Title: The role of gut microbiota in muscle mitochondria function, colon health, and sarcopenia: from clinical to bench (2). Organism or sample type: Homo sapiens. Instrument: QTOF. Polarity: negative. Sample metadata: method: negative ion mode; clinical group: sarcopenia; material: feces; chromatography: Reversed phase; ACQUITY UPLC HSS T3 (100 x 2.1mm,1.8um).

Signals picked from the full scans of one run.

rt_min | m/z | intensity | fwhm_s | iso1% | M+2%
8.15 | 197.962 | 5.6e2 | 8 | - | -
8.15 | 465.302 | 3.3e2 | 13 | - | -
8.16 | 523.239 | 1.5e3 | 4 | 27 | -
8.16 | 496.220 | 6.1e2 | 4 | - | -
8.16 | 536.228 | 4.9e2 | 3 | - | -
8.16 | 899.511 | 4.3e2 | 2 | - | -
8.16 | 602.198 | 3.0e2 | 2 | - | -
8.16 | 138.019 | 2.8e2 | 4 | - | -
8.16 | 467.246 | 6.0e2 | 7 | - | -
8.16 | 520.264 | 4.1e2 | 2 | - | -
8.16 | 578.178 | 3.4e2 | 3 | - | -
8.17 | 102.924 | 3.9e2 | 7 | - | -
8.17 | 558.210 | 3.1e2 | 3 | - | -
8.19 | 183.175 | 5.5e2 | 40 | - | -
8.20 | 195.933 | 7.5e2 | 6 | - | -
8.20 | 259.816 | 3.2e2 | 5 | - | -
8.21 | 485.325 | 5.0e2 | 2 | - | -
8.21 | 247.893 | 4.2e2 | 5 | - | -
8.21 | 194.927 | 4.0e2 | 5 | - | -
8.21 | 284.931 | 3.2e2 | 5 | - | -
8.21 | 529.867 | 4.0e2 | 42 | - | -
8.21 | 143.991 | 3.6e2 | 6 | - | -
8.21 | 277.769 | 3.3e2 | 3 | - | -
8.22 | 499.916 | 3.9e2 | 10 | - | -
8.23 | 199.902 | 6.5e2 | 7 | - | -
8.23 | 201.025 | 6.2e2 | 67 | - | -
8.23 | 309.207 | 5.9e2 | 4 | - | -
8.23 | 198.907 | 4.6e2 | 5 | - | -
8.23 | 201.905 | 3.7e2 | 7 | - | -
8.24 | 225.926 | 1.3e3 | 6 | - | -
8.24 | 216.854 | 3.3e2 | 6 | - | -
8.24 | 186.158 | 3.1e2 | 2 | - | -
8.25 | 770.861 | 3.4e2 | 37 | - | -
8.26 | 119.947 | 4.9e2 | 5 | - | -
8.26 | 455.245 | 1.4e3 | 9 | 28 | -
8.26 | 160.935 | 2.9e2 | 4 | - | -
8.26 | 500.911 | 2.7e2 | 3 | - | -
8.27 | 487.271 | 4.2e2 | 3 | - | -
8.28 | 473.287 | 9.1e2 | 4 | - | -
8.28 | 635.487 | 2.9e2 | 2 | - | -
8.29 | 449.242 | 1.5e3 | 3 | 25 | 37
8.29 | 805.556 | 1.5e3 | 2 | 44 | -
8.29 | 552.125 | 9.3e2 | 3 | - | -
8.29 | 554.122 | 7.8e2 | 3 | - | -
8.29 | 573.195 | 6.3e2 | 3 | - | -
8.29 | 531.202 | 5.6e2 | 4 | - | -
8.29 | 516.148 | 4.3e2 | 3 | - | -
8.29 | 511.232 | 4.0e2 | 2 | - | -
8.29 | 159.939 | 2.7e2 | 2 | - | -
8.30 | 137.892 | 8.9e2 | 8 | - | -
8.30 | 576.187 | 7.3e2 | 2 | - | -
8.31 | 434.266 | 8.2e2 | 7 | - | -
8.32 | 132.900 | 9.8e2 | 9 | - | -
8.32 | 516.306 | 2.8e2 | 5 | - | -
8.33 | 449.289 | 1.1e3 | 3 | - | -
8.33 | 523.320 | 4.1e2 | 3 | - | -
8.34 | 494.294 | 6.5e2 | 6 | - | -
8.35 | 534.266 | 8.8e2 | 4 | 51 | -
8.35 | 535.307 | 5.5e2 | 3 | - | -
8.35 | 495.298 | 4.8e2 | 4 | - | -
8.36 | 435.330 | 1.3e3 | 4 | - | -
8.36 | 895.660 | 1.1e3 | 3 | 88 | 44
8.36 | 534.303 | 9.6e2 | 4 | - | -
8.36 | 498.324 | 6.6e2 | 3 | - | -
8.36 | 872.674 | 4.4e2 | 2 | - | -
8.36 | 171.139 | 7.2e2 | 5 | - | -
8.36 | 518.338 | 7.1e2 | 4 | 52 | -
8.36 | 597.176 | 5.0e2 | 2 | - | -
8.36 | 315.253 | 4.6e2 | 3 | - | -
8.36 | 599.174 | 4.5e2 | 3 | - | -
8.36 | 556.284 | 3.1e2 | 3 | - | -
8.36 | 500.912 | 2.7e2 | 3 | - | -
8.38 | 576.253 | 5.2e2 | 4 | - | -
8.42 | 241.793 | 6.6e2 | 18 | - | -
8.42 | 195.933 | 4.8e2 | 17 | - | -
8.42 | 198.907 | 4.6e2 | 14 | - | -
8.42 | 281.247 | 3.4e2 | 2 | - | -
8.43 | 145.865 | 3.0e2 | 6 | - | -
8.44 | 201.025 | 5.9e2 | 44 | - | -
8.44 | 257.819 | 5.3e2 | 19 | - | -
8.44 | 277.769 | 3.3e2 | 6 | - | -
8.44 | 270.973 | 2.6e2 | 5 | - | -
8.45 | 141.016 | 1.0e3 | 74 | - | -
8.45 | 221.842 | 4.1e2 | 15 | - | -
8.46 | 219.845 | 6.3e2 | 16 | - | -
8.46 | 476.277 | 3.4e2 | 3 | - | -
8.47 | 172.884 | 4.4e2 | 15 | - | -
8.47 | 243.790 | 4.4e2 | 16 | - | -
8.47 | 176.837 | 2.8e2 | 5 | - | -
8.48 | 255.821 | 6.0e2 | 16 | - | -
8.49 | 449.326 | 1.4e3 | 3 | 36 | -
8.49 | 101.925 | 3.9e2 | 8 | - | -
8.49 | 255.233 | 3.1e2 | 2 | - | -
8.50 | 170.887 | 5.8e2 | 23 | - | -
8.50 | 485.303 | 4.6e2 | 2 | - | -
8.51 | 500.913 | 2.8e2 | 12 | - | -
8.51 | 515.303 | 1.5e3 | 6 | 31 | -
8.51 | 216.880 | 9.2e2 | 18 | - | -
8.51 | 241.180 | 8.6e2 | 28 | - | -
8.52 | 60.988 | 3.1e2 | 8 | - | -
8.54 | 143.991 | 3.4e2 | 5 | - | -
8.56 | 449.214 | 9.8e2 | 3 | - | -
8.56 | 557.318 | 4.9e2 | 4 | - | -
8.56 | 373.196 | 3.8e2 | 2 | - | -
8.56 | 371.199 | 1.3e3 | 3 | - | -
8.56 | 554.344 | 7.0e2 | 4 | - | -
8.57 | 279.767 | 2.8e2 | 6 | - | -
8.58 | 225.926 | 1.1e3 | 16 | - | -
8.60 | 210.949 | 9.2e2 | 14 | - | -
8.60 | 199.902 | 5.7e2 | 48 | - | -
8.60 | 270.974 | 3.2e2 | 3 | - | -
8.60 | 218.876 | 7.1e2 | 37 | - | -
8.60 | 201.905 | 4.3e2 | 18 | - | -
8.62 | 479.245 | 5.3e2 | 5 | - | -
8.62 | 119.947 | 3.8e2 | 13 | - | -
8.62 | 465.302 | 3.6e2 | 15 | - | -
8.62 | 176.837 | 3.1e2 | 6 | - | -
8.62 | 277.768 | 2.7e2 | 4 | - | -
8.63 | 415.279 | 1.0e3 | 3 | - | -
8.63 | 211.946 | 9.2e2 | 14 | - | -
8.63 | 271.227 | 4.6e2 | 4 | - | -
8.63 | 247.892 | 3.8e2 | 14 | - | -
8.64 | 192.958 | 5.4e2 | 18 | - | -
8.64 | 102.924 | 3.7e2 | 19 | - | -
8.66 | 160.935 | 4.8e2 | 47 | - | -
8.67 | 550.244 | 4.8e2 | 3 | - | -
8.67 | 616.213 | 2.8e2 | 3 | - | -
8.68 | 114.949 | 2.8e2 | 7 | - | -
8.69 | 927.541 | 7.2e2 | 3 | 41 | -
8.69 | 510.236 | 6.3e2 | 4 | - | -
8.69 | 534.279 | 5.6e2 | 4 | - | -
8.69 | 592.194 | 4.0e2 | 3 | - | -
8.69 | 515.272 | 4.0e2 | 2 | - | -
8.71 | 983.989 | 3.6e2 | 18 | - | -
8.71 | 138.020 | 2.5e2 | 8 | - | -
8.73 | 209.948 | 1.3e3 | 3 | - | -
8.73 | 216.853 | 4.9e2 | 22 | - | -
8.73 | 172.884 | 3.4e2 | 12 | - | -
8.74 | 243.844 | 4.1e2 | 4 | - | -
8.74 | 101.925 | 3.7e2 | 7 | - | -
8.75 | 947.608 | 3.6e2 | 3 | - | -
8.75 | 247.892 | 4.0e2 | 18 | - | -
8.75 | 592.290 | 3.5e2 | 4 | - | -
8.75 | 497.293 | 3.2e2 | 4 | - | -
8.75 | 500.913 | 2.8e2 | 5 | - | -
8.76 | 1049.675 | 5.8e2 | 3 | - | -
8.76 | 60.988 | 3.3e2 | 12 | - | -
8.76 | 1025.628 | 3.2e2 | 2 | - | -
8.77 | 1052.648 | 5.3e2 | 2 | - | -
8.78 | 307.204 | 3.5e2 | 2 | - | -
8.79 | 481.261 | 6.8e2 | 7 | - | -
8.79 | 311.222 | 6.4e2 | 3 | - | -
8.80 | 204.971 | 2.6e2 | 10 | - | -
8.81 | 197.906 | 1.5e3 | 49 | - | -
8.83 | 373.274 | 8.7e2 | 3 | - | -
8.83 | 467.245 | 7.3e2 | 5 | - | -
8.83 | 226.978 | 2.9e2 | 3 | - | -
8.85 | 176.837 | 2.7e2 | 5 | - | -
8.86 | 192.958 | 3.9e2 | 7 | - | -
8.86 | 219.845 | 3.5e2 | 11 | - | -
8.86 | 119.947 | 3.3e2 | 12 | - | -
8.88 | 195.933 | 3.5e2 | 13 | - | -
8.88 | 351.252 | 3.3e2 | 2 | - | -
8.90 | 295.227 | 1.0e3 | 4 | - | -
8.90 | 197.190 | 4.0e2 | 33 | - | -
8.90 | 257.819 | 3.1e2 | 7 | - | -
8.90 | 198.907 | 2.5e2 | 4 | - | -
8.91 | 225.926 | 8.4e2 | 32 | - | -
8.91 | 471.346 | 4.7e2 | 3 | - | -
8.93 | 255.196 | 5.0e2 | 69 | - | -
8.93 | 241.793 | 4.8e2 | 23 | - | -
8.93 | 281.247 | 4.7e2 | 35 | - | -
8.94 | 201.802 | 3.8e2 | 21 | - | -
8.95 | 456.249 | 8.0e2 | 7 | - | -
8.95 | 211.946 | 5.0e2 | 25 | - | -
8.95 | 243.790 | 3.5e2 | 8 | - | -
8.95 | 255.821 | 3.4e2 | 5 | - | -
8.95 | 197.962 | 4.2e2 | 44 | - | -
8.96 | 198.907 | 2.6e2 | 4 | - | -
8.98 | 185.154 | 5.2e2 | 6 | - | -
8.99 | 578.217 | 5.1e2 | 4 | - | -
9.00 | 172.883 | 3.4e2 | 4 | - | -
9.02 | 536.207 | 3.6e2 | 3 | - | -
9.03 | 295.264 | 3.7e2 | 24 | - | -
9.03 | 226.977 | 3.2e2 | 13 | - | -
9.04 | 521.259 | 2.6e2 | 2 | - | -
9.05 | 556.315 | 2.9e2 | 5 | - | -
9.06 | 100.926 | 1.2e3 | 177 | - | -
9.06 | 580.359 | 7.1e2 | 6 | - | -
9.06 | 583.333 | 5.2e2 | 6 | - | -
9.07 | 466.294 | 5.0e2 | 5 | - | -
9.07 | 269.211 | 4.4e2 | 8 | - | -
9.08 | 257.212 | 1.4e3 | 38 | - | -
9.10 | 429.296 | 7.5e2 | 6 | - | -
9.10 | 293.210 | 4.1e2 | 6 | - | -
9.11 | 321.243 | 5.7e2 | 2 | - | -
9.12 | 768.861 | 4.4e2 | 209 | - | -
9.12 | 172.884 | 3.4e2 | 7 | - | -
9.12 | 247.891 | 3.1e2 | 3 | - | -
9.14 | 983.989 | 3.5e2 | 22 | - | -
